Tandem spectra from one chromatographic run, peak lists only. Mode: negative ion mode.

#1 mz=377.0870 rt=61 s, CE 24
```
(61.254 501)
(61.602 378)
(63.426 390)
(77.861 446)
(92.074 999)
(96.968 725)
(254.638 441)
```

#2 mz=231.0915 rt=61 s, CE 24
```
(59.013 345)
(70.945 972)
(72.941 324)
(78.065 245)
(78.958 437)
(87.972 309)
(89.968 376)
(96.968 999)
(169.114 267)
(191.861 500)
(227.976 267)
```

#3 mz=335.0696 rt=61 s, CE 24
```
(236.903 43)
(237.092 999)
(238.095 106)
```

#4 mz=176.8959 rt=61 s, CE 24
```
(78.918 53)
(78.958 999)
(158.925 332)
```

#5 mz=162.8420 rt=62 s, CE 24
```
(57.033 14)
(59.013 16)
(78.958 37)
(92.072 20)
(93.870 17)
(101.930 15)
(104.034 27)
(105.044 22)
(106.040 29)
(119.049 14)
(120.056 36)
(121.051 24)
(160.893 17)
(161.082 17)
(162.842 999)
```

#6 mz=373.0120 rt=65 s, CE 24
```
(59.012 133)
(127.000 999)
(128.004 33)
(141.016 737)
(142.019 33)
(209.004 60)
(223.020 21)
```

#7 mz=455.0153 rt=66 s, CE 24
```
(59.012 131)
(127.000 999)
(128.004 27)
(141.016 951)
(142.020 41)
(209.004 128)
(223.020 83)
(291.008 44)
```

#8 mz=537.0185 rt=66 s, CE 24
```
(59.012 81)
(127.000 813)
(128.004 26)
(141.016 999)
(142.019 47)
(209.004 175)
(223.020 150)
(291.008 119)
(305.024 64)
```

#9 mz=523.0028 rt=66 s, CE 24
```
(59.012 51)
(112.985 202)
(127.000 999)
(128.003 29)
(141.016 485)
(194.988 73)
(209.004 190)
(223.020 64)
(276.993 74)
(291.008 105)
```

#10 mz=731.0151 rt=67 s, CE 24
```
(59.012 62)
(141.016 999)
(142.019 45)
(223.020 317)
(224.024 24)
(305.024 354)
(306.028 29)
(386.948 21)
(387.027 88)
```

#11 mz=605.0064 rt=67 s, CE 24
```
(59.012 51)
(112.985 159)
(127.000 999)
(128.004 32)
(141.016 578)
(142.019 25)
(194.988 78)
(209.004 265)
(223.020 122)
(276.993 140)
(291.008 235)
(305.023 53)
(358.996 34)
(373.010 34)
```

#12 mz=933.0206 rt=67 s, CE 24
```
(92.076 58)
(112.985 57)
(116.971 105)
(118.968 63)
(127.000 664)
(141.016 999)
(142.020 56)
(194.989 52)
(209.004 289)
(223.020 332)
(276.993 194)
(291.008 729)
(292.013 61)
(305.024 504)
(358.996 157)
(373.011 489)
(387.027 228)
(455.015 125)
```

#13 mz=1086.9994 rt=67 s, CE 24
```
(116.971 289)
(127.000 217)
(141.016 999)
(198.975 114)
(209.005 78)
(223.020 287)
(266.964 137)
(280.979 372)
(291.008 212)
(305.024 539)
(348.967 191)
(362.983 388)
(373.012 148)
(387.027 325)
(430.969 103)
(444.987 159)
(455.015 77)
(469.030 145)
```

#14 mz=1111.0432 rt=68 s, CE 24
```
(116.972 56)
(127.000 250)
(141.016 999)
(209.004 131)
(223.020 391)
(291.008 403)
(305.024 845)
(306.028 70)
(362.982 53)
(373.011 375)
(387.027 592)
(455.015 204)
(469.030 257)
(537.018 112)
(550.950 54)
(551.033 122)
(618.935 64)
(632.947 52)
```

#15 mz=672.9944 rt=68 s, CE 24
```
(59.013 87)
(84.865 30)
(112.985 337)
(127.000 999)
(141.016 641)
(194.988 202)
(209.004 300)
(223.020 89)
(262.976 63)
(276.992 335)
(277.998 35)
(291.009 392)
(305.025 73)
(328.986 76)
(358.996 95)
(410.986 36)
(482.754 37)
```

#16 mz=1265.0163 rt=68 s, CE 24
```
(92.075 91)
(116.971 141)
(127.000 205)
(141.016 999)
(223.020 339)
(280.979 191)
(291.008 173)
(305.024 556)
(362.982 316)
(373.012 162)
(387.028 438)
(444.984 194)
(455.014 85)
(469.031 194)
(526.987 98)
(551.033 104)
(608.993 103)
(633.037 91)
```

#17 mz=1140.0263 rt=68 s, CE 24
```
(116.972 95)
(127.000 213)
(141.016 999)
(209.004 95)
(223.020 410)
(280.980 127)
(291.009 172)
(305.024 817)
(362.981 132)
(373.011 117)
(387.027 699)
(444.987 77)
(455.014 77)
(469.030 238)
(550.948 70)
(551.031 119)
(632.951 128)
(714.953 57)
```

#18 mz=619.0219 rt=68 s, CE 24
```
(59.012 69)
(127.000 647)
(141.016 999)
(142.019 37)
(209.004 222)
(223.020 237)
(291.008 226)
(305.024 138)
(373.010 35)
```

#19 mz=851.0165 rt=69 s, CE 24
```
(92.077 33)
(112.985 93)
(116.971 36)
(127.000 836)
(128.004 31)
(141.016 999)
(194.989 80)
(209.004 446)
(223.020 382)
(276.992 250)
(291.008 741)
(292.012 62)
(305.024 471)
(358.996 158)
(373.011 483)
(387.027 181)
(440.999 53)
(455.014 70)
```

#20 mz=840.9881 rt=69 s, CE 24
```
(59.013 103)
(92.075 89)
(102.956 196)
(116.971 999)
(127.000 296)
(141.016 882)
(198.975 350)
(209.005 97)
(223.020 259)
(266.964 376)
(280.979 633)
(291.009 200)
(305.024 353)
(348.967 329)
(362.982 369)
(373.011 85)
(387.029 125)
(430.971 80)
```

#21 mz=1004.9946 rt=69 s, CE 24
```
(116.971 377)
(127.000 293)
(141.016 999)
(198.975 106)
(209.004 96)
(223.020 348)
(266.964 169)
(280.980 322)
(291.008 261)
(305.024 580)
(348.966 253)
(362.982 393)
(373.012 171)
(387.027 363)
(430.971 122)
(444.986 150)
(469.030 110)
(512.974 69)
```

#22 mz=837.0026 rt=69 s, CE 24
```
(59.013 129)
(112.985 155)
(116.971 68)
(127.000 475)
(141.016 999)
(194.988 82)
(209.005 231)
(223.021 323)
(276.993 324)
(291.008 356)
(305.024 438)
(328.985 97)
(344.979 56)
(358.996 146)
(373.012 119)
(387.029 190)
(410.990 118)
(469.027 49)
```

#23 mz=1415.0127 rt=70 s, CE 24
```
(116.971 133)
(127.000 318)
(141.016 999)
(209.004 88)
(223.020 271)
(291.009 221)
(305.024 643)
(362.983 147)
(373.013 239)
(387.027 352)
(444.987 99)
(455.018 88)
(469.030 208)
(537.015 89)
(551.026 87)
(608.995 73)
(633.036 70)
(689.026 62)
```

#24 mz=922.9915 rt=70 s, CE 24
```
(92.075 76)
(102.956 135)
(116.971 502)
(127.000 339)
(141.016 999)
(198.975 177)
(209.004 131)
(223.021 269)
(266.963 231)
(280.980 527)
(291.008 245)
(305.024 364)
(348.967 297)
(362.982 364)
(373.010 143)
(387.026 243)
(430.970 78)
(444.985 120)
```

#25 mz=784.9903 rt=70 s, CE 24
```
(59.012 62)
(127.000 579)
(128.004 33)
(141.016 999)
(142.019 77)
(209.004 236)
(223.020 325)
(224.023 32)
(276.992 29)
(291.008 400)
(292.012 59)
(305.024 334)
(306.027 62)
(358.996 25)
(373.011 137)
(387.027 103)
(454.932 30)
(455.013 23)
```

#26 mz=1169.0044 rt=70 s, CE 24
```
(92.074 175)
(116.972 120)
(127.001 267)
(141.016 999)
(209.004 121)
(223.020 373)
(266.964 86)
(280.980 169)
(291.008 270)
(305.024 540)
(348.966 99)
(362.983 284)
(373.011 169)
(387.028 425)
(430.969 88)
(444.984 162)
(455.016 89)
(469.030 142)
```

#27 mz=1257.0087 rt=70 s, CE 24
```
(92.072 126)
(92.078 77)
(116.972 114)
(127.000 352)
(141.016 999)
(209.005 94)
(223.020 306)
(266.963 94)
(280.978 91)
(291.008 235)
(305.024 562)
(362.982 97)
(373.013 225)
(387.029 350)
(444.988 83)
(455.016 72)
(469.030 211)
(551.032 103)
```

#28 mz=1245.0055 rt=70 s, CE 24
```
(92.073 92)
(92.077 74)
(116.972 111)
(127.000 239)
(141.016 999)
(209.005 80)
(223.020 235)
(280.979 121)
(291.009 199)
(305.025 461)
(362.982 99)
(364.980 63)
(373.011 190)
(387.028 356)
(455.012 81)
(469.032 97)
(526.989 78)
(892.643 85)
```

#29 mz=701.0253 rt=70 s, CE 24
```
(59.012 65)
(127.000 554)
(141.016 999)
(142.019 38)
(209.004 238)
(223.020 315)
(224.024 26)
(291.008 329)
(292.013 20)
(305.024 265)
(306.027 25)
(373.012 92)
(386.943 27)
(387.027 68)
(454.931 23)
```

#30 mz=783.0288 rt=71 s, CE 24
```
(59.012 63)
(127.000 500)
(141.016 999)
(142.019 43)
(209.004 230)
(223.020 378)
(291.008 445)
(292.012 25)
(305.024 448)
(306.028 44)
(372.928 32)
(373.011 180)
(386.945 27)
(387.027 166)
(454.933 45)
(455.013 27)
(468.947 36)
(536.934 32)
```

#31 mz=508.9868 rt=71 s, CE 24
```
(59.012 93)
(92.075 80)
(112.985 549)
(127.000 999)
(128.004 41)
(141.016 788)
(180.972 33)
(194.988 152)
(209.005 125)
(223.020 118)
(246.982 53)
(262.975 38)
(263.015 28)
(276.991 82)
(281.717 28)
(291.009 38)
(328.985 42)
(342.894 38)
```

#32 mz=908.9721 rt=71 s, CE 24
```
(92.072 118)
(92.076 101)
(102.956 192)
(112.984 116)
(116.971 389)
(127.001 499)
(141.016 999)
(198.975 121)
(209.005 157)
(223.020 260)
(266.965 314)
(280.980 322)
(291.010 235)
(305.025 268)
(348.968 324)
(362.984 193)
(373.012 190)
(387.026 142)
```

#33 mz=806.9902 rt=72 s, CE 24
```
(59.013 182)
(116.971 599)
(127.000 493)
(141.016 999)
(156.815 209)
(182.968 181)
(217.003 182)
(223.020 236)
(246.982 365)
(305.024 298)
(314.969 591)
(328.986 910)
(396.973 862)
(410.990 554)
```

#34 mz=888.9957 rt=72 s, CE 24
```
(92.073 732)
(92.078 328)
(112.862 172)
(116.972 319)
(121.876 200)
(127.000 410)
(141.016 939)
(223.019 236)
(305.022 366)
(314.970 416)
(328.985 775)
(396.973 527)
(410.989 999)
(492.991 244)
(563.129 206)
(764.076 240)
(839.927 220)
```

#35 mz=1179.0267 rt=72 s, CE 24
```
(87.910 217)
(88.868 178)
(93.948 218)
(127.000 425)
(141.017 999)
(209.005 353)
(291.009 650)
(303.228 224)
(305.024 550)
(367.068 228)
(373.011 260)
(387.026 334)
(533.666 218)
(536.934 289)
(543.845 244)
(618.935 268)
```

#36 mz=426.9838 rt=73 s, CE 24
```
(59.012 147)
(92.073 35)
(112.985 719)
(113.988 29)
(127.000 999)
(141.016 997)
(142.019 40)
(163.840 21)
(180.973 27)
(181.009 32)
(194.989 110)
(209.005 82)
(223.020 50)
(246.982 41)
(260.893 92)
(276.991 39)
(324.885 61)
(359.061 20)
```

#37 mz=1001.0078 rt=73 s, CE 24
```
(127.000 715)
(141.016 962)
(291.008 912)
(327.754 499)
(373.011 999)
(515.580 593)
(618.936 783)
```

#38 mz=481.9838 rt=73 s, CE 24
```
(59.012 213)
(62.894 109)
(84.046 111)
(92.076 223)
(112.984 555)
(127.000 880)
(141.016 999)
(234.977 309)
(235.974 470)
(249.973 133)
(265.757 120)
(327.380 144)
```

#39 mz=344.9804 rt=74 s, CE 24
```
(59.012 152)
(99.005 21)
(112.985 556)
(122.984 26)
(127.000 470)
(141.016 999)
(142.020 39)
(181.009 28)
(194.989 21)
(200.955 26)
(260.893 199)
(324.885 20)
```

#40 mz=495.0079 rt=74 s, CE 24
```
(51.930 60)
(55.042 65)
(112.985 416)
(127.000 999)
(135.837 77)
(141.016 796)
(148.814 74)
(194.989 106)
(209.004 233)
(223.021 82)
(246.982 300)
(248.995 71)
(266.160 76)
(301.926 77)
(328.986 181)
```

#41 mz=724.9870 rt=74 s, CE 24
```
(77.026 381)
(89.864 421)
(92.074 419)
(306.048 481)
(314.968 609)
(328.984 999)
(396.971 982)
(415.920 473)
```

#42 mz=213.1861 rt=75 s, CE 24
```
(59.012 166)
(78.958 235)
(92.076 55)
(142.113 47)
(145.097 57)
(168.920 186)
(199.770 52)
(213.186 999)
```

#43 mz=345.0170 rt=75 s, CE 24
```
(59.012 163)
(99.005 69)
(112.984 383)
(127.000 317)
(141.016 999)
(142.020 42)
(249.123 30)
(260.869 49)
(260.892 253)
(324.886 43)
```

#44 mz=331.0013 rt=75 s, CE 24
```
(55.001 35)
(59.012 177)
(89.905 41)
(92.075 51)
(103.100 46)
(112.985 172)
(127.000 999)
(130.859 40)
(141.016 477)
(242.185 43)
(260.893 176)
(302.742 46)
```

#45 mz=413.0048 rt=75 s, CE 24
```
(59.012 131)
(76.081 77)
(92.073 119)
(112.985 228)
(127.000 999)
(141.016 582)
(232.966 113)
(238.174 95)
(246.982 256)
(260.894 208)
(295.845 99)
```

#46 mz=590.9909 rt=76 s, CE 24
```
(90.970 481)
(112.985 575)
(127.000 999)
(342.896 656)
(367.273 574)
```

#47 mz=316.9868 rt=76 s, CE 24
```
(59.013 532)
(84.865 76)
(112.985 582)
(127.000 999)
(141.016 205)
(191.983 174)
(216.929 107)
(232.965 140)
(234.976 132)
(235.974 430)
```

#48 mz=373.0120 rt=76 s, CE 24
```
(59.013 158)
(81.045 35)
(92.075 36)
(96.864 32)
(127.000 999)
(141.016 815)
(142.019 44)
(162.800 36)
(209.005 62)
(290.924 45)
(342.962 32)
```

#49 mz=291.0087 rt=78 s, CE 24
```
(54.021 28)
(59.012 329)
(68.973 30)
(117.836 33)
(127.000 999)
(141.016 427)
(171.946 37)
```

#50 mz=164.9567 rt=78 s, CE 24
```
(78.958 172)
(96.968 999)
(162.893 26)
```

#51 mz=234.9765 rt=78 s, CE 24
```
(59.013 999)
(96.968 29)
(127.000 34)
(191.984 60)
(207.952 45)
(208.951 28)
(234.976 32)
```

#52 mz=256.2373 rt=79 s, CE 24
```
(57.991 26)
(78.958 88)
(186.939 363)
(234.780 33)
(256.237 999)
```

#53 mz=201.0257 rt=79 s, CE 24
```
(59.013 999)
(78.958 593)
(130.059 44)
(157.035 95)
(158.892 65)
(159.014 44)
(159.893 132)
(199.133 100)
(199.170 313)
(201.026 188)
```

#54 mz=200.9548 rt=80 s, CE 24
```
(59.013 999)
(59.981 35)
(60.966 40)
(68.961 36)
(78.958 566)
(134.890 43)
(155.902 46)
(157.035 86)
(158.892 52)
(159.893 118)
(199.134 94)
(199.170 288)
```

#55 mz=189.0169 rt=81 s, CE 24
```
(59.012 29)
(78.958 43)
(121.028 999)
(122.032 93)
(146.072 24)
(156.894 21)
(159.014 44)
(160.977 71)
```

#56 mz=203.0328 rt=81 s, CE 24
```
(59.013 229)
(78.958 26)
(121.028 999)
(122.032 70)
(135.044 101)
(160.892 25)
(160.976 35)
(174.992 116)
(201.025 21)
```

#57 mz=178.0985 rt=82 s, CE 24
```
(59.013 130)
(78.958 176)
(92.928 23)
(96.968 999)
(120.056 40)
(178.098 99)
```

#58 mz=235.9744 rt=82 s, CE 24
```
(59.013 999)
(60.016 22)
(191.983 62)
(207.953 28)
(235.976 22)
```

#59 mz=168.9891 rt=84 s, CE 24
```
(78.958 321)
(82.029 49)
(83.024 51)
(100.945 43)
(123.868 54)
(125.007 47)
(125.096 79)
(168.989 999)
```

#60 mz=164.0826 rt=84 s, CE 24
```
(78.958 168)
(83.024 23)
(96.968 999)
(105.045 25)
(106.040 30)
(117.928 25)
(118.924 20)
(164.082 59)
```

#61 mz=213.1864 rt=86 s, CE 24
```
(59.012 109)
(78.958 292)
(122.875 52)
(155.898 51)
(168.920 189)
(168.989 111)
(169.918 90)
(179.860 58)
(180.859 167)
(213.186 999)
```

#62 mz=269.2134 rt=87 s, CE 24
```
(59.013 605)
(66.962 116)
(78.958 145)
(186.938 646)
(200.955 315)
(267.233 211)
(269.213 999)
```

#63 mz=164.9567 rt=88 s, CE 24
```
(78.958 137)
(83.024 39)
(90.922 42)
(96.968 999)
(121.051 25)
(138.055 31)
(141.150 24)
(162.893 96)
```

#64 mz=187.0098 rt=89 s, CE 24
```
(59.012 669)
(78.958 230)
(96.892 196)
(135.022 210)
(159.014 999)
(160.016 340)
(185.118 716)
(185.154 832)
(187.010 298)
```

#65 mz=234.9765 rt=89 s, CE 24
```
(59.013 999)
(191.984 85)
(207.953 35)
```

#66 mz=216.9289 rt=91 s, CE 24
```
(59.013 999)
(60.016 32)
(78.958 82)
(96.968 234)
(174.992 524)
(182.860 23)
(198.917 53)
(215.009 33)
```

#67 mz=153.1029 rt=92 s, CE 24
```
(59.013 694)
(65.997 999)
(67.029 384)
(81.044 855)
(95.060 990)
(96.968 915)
(118.899 568)
(120.896 717)
(151.087 446)
(153.103 634)
```

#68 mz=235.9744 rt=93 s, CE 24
```
(59.013 999)
(191.983 73)
(207.953 27)
(235.975 28)
```

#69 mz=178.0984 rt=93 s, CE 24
```
(59.012 550)
(78.958 280)
(89.925 58)
(90.923 29)
(90.932 71)
(91.920 59)
(92.927 29)
(96.968 999)
(118.040 31)
(120.055 92)
(158.925 40)
(178.098 239)
```

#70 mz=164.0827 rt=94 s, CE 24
```
(59.012 39)
(78.958 187)
(79.029 42)
(90.922 47)
(96.968 999)
(105.045 66)
(106.040 82)
(109.041 41)
(118.923 79)
(120.055 58)
(121.028 47)
(138.055 102)
(164.082 132)
```

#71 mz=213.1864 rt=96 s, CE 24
```
(52.036 46)
(59.012 191)
(78.958 380)
(168.920 213)
(168.988 100)
(169.919 99)
(179.859 93)
(180.858 303)
(213.186 999)
```

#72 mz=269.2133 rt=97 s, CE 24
```
(59.012 800)
(71.023 140)
(75.013 131)
(141.832 158)
(200.954 179)
(211.182 177)
(231.809 194)
(267.233 350)
(269.213 999)
```

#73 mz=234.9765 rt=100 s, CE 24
```
(59.013 999)
(175.963 23)
(191.984 88)
(207.953 40)
(208.951 34)
(234.976 33)
```

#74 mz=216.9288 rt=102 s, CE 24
```
(59.013 999)
(60.016 21)
(78.958 83)
(96.968 233)
(170.914 21)
(174.992 535)
(198.918 37)
(215.010 36)
```

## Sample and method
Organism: Homo sapiens
MS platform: Thermo Q Exactive Orbitrap
Material: cultured cells
Genotype: IFITM3 overexpression
Strain: K562
This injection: chromatography: Reversed phase; ACQUITY UPLC HSS T3 (150 x 2.1mm,1.8um); group: K562 Oe-IFITM3
Project: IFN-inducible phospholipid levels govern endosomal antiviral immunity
